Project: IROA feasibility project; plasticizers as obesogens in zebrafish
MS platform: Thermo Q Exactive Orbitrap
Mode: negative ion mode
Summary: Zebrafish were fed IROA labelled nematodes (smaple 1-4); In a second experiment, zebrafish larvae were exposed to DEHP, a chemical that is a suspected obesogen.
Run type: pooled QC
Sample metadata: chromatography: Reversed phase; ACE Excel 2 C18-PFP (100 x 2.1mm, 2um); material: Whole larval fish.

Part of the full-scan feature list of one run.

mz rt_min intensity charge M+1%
181.072 0.71 8.3e5 - -
71.013 0.71 8.1e5 - -
186.038 0.71 7.1e5 - -
131.035 0.71 6.2e5 - -
154.062 0.71 1.3e7 1 7
118.051 0.71 1.0e7 1 5
298.113 0.71 2.1e6 - -
104.035 0.71 8.8e5 - -
168.078 0.71 6.7e5 - -
386.715 0.72 7.8e5 - -
384.718 0.72 7.6e5 - -
402.690 0.72 7.1e5 - -
212.021 0.72 7.0e5 - -
203.020 0.72 3.0e6 1 6
262.975 0.72 1.1e6 - -
168.858 0.72 1.1e6 - -
146.946 0.72 9.8e5 - -
166.860 0.72 9.6e5 - -
318.938 0.72 7.2e5 - -
131.046 0.72 7.1e5 - -
320.934 0.72 6.8e5 - -
215.360 0.72 6.3e5 - -
80.974 0.72 5.6e6 1 2
181.966 0.72 4.1e6 - -
183.963 0.72 1.4e6 - -
325.125 0.72 9.2e5 1 16
239.924 0.72 7.3e5 - -
127.051 0.72 5.8e5 - -
214.702 0.72 5.5e5 - -
124.007 0.73 1.3e7 1 3
217.047 0.73 2.0e6 - -
175.025 0.73 8.3e5 - -
215.033 0.73 2.3e8 1 6
145.062 0.73 2.4e7 1 6
223.045 0.73 8.1e6 1 7
260.980 0.73 3.1e6 1 6
213.018 0.73 2.7e6 - -
177.041 0.73 1.3e6 - -
132.030 0.73 1.0e6 - -
181.038 0.73 9.7e5 1 5
